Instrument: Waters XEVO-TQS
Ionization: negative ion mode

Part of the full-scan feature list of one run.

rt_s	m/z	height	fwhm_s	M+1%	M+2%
401	94.488	1.9e6	47	-	-
403	172.532	2.5e6	32	-	-
406	136.936	2.3e6	50	-	-
406	196.860	2.0e6	34	-	-
406	119.009	1.9e6	111	-	-
408	449.917	4.2e6	26	-	-
411	115.040	4.7e6	32	-	-
414	172.788	2.1e6	34	-	-
414	200.701	1.8e6	40	-	-
416	451.070	2.3e6	26	-	-
416	118.881	1.8e6	58	-	-
419	478.083	1.8e6	34	-	-
424	140.713	3.6e6	13	-	-
424	234.696	2.3e6	26	-	-
427	120.930	2.1e6	55	-	-
430	238.921	2.3e6	21	-	-
430	238.793	2.3e6	18	-	-
430	240.394	2.2e6	26	-	-
430	239.113	1.9e6	32	-	-
430	240.458	1.9e6	18	-	-
432	97.177	4.1e6	13	-	-
432	293.017	2.7e6	21	-	-
432	240.650	2.6e6	29	-	-
432	241.226	2.0e6	34	-	-
435	346.214	4.1e7	13	-	-
435	345.446	2.5e7	13	-	-
435	346.599	8.4e6	8	-	-
435	347.111	8.3e6	11	-	-
435	346.983	7.7e6	8	-	-
435	164.529	5.4e6	29	-	-
435	96.921	4.1e6	16	-	-
435	97.049	3.7e6	21	-	-
435	194.555	3.2e6	21	-	-
435	309.789	2.9e6	13	-	-
435	240.714	2.9e6	26	-	-
435	195.132	2.7e6	18	-	-
435	311.646	2.6e6	11	-	-
435	240.970	2.5e6	32	-	-
435	97.241	2.3e6	18	-	-
435	265.361	2.3e6	21	-	-
435	264.721	2.3e6	29	-	-
435	237.769	2.0e6	26	-	-
435	264.849	2.0e6	53	-	-
435	195.260	1.9e6	29	-	-
435	264.593	1.9e6	26	-	-
437	164.786	6.0e6	37	-	-
437	165.234	5.5e6	29	-	-
437	96.985	4.7e6	13	-	-
437	96.857	4.4e6	21	-	-
437	97.113	4.1e6	13	-	-
437	96.793	3.8e6	16	-	-
437	96.665	3.5e6	18	-	-
437	165.298	3.4e6	32	-	-
437	313.054	3.1e6	13	-	-
437	96.601	3.1e6	24	-	-
437	240.778	3.1e6	24	-	-
437	312.414	3.0e6	16	-	-
437	240.906	2.8e6	29	-	-
437	282.838	2.7e6	37	-	-
437	96.729	2.7e6	16	-	-
437	164.465	2.6e6	53	-	-
437	306.716	2.6e6	11	-	-
437	311.005	2.5e6	16	-	-
437	310.621	2.4e6	16	-	-
437	310.941	2.2e6	21	-	-
440	164.593	4.5e6	37	-	-
440	194.812	4.2e6	18	-	-
440	312.606	3.9e6	11	-	-
440	312.926	3.6e6	11	-	-
440	310.813	3.4e6	11	-	-
440	96.537	3.3e6	26	-	-
440	240.842	3.3e6	18	-	-
440	241.034	3.1e6	18	-	-
440	306.460	3.0e6	11	-	-
440	240.586	2.4e6	21	-	-
440	200.958	2.4e6	26	-	-
440	236.809	2.2e6	24	-	-
440	240.522	2.2e6	24	-	-
440	306.524	2.2e6	11	-	-
440	241.098	2.2e6	29	-	-
440	96.473	2.1e6	16	-	-
440	216.707	2.0e6	121	-	-
443	165.042	6.1e6	32	-	-
443	165.106	5.6e6	40	-	-
443	164.978	5.2e6	79	-	-
443	164.722	5.0e6	53	-	-
445	165.170	5.4e6	29	-	-
445	264.657	3.1e6	26	-	-
445	217.155	2.6e6	26	-	-
445	165.426	2.1e6	40	-	-
448	154.862	2.7e6	16	-	-
448	283.414	2.1e6	34	-	-
456	136.680	2.2e6	142	-	-
459	120.994	3.6e6	18	-	-
459	120.610	1.8e6	16	-	-
461	135.079	2.2e6	50	-	-
464	120.866	2.1e6	63	-	-
464	58.442	2.0e6	40	-	-
466	224.581	3.2e6	8	-	-
466	174.773	2.9e6	11	-	-
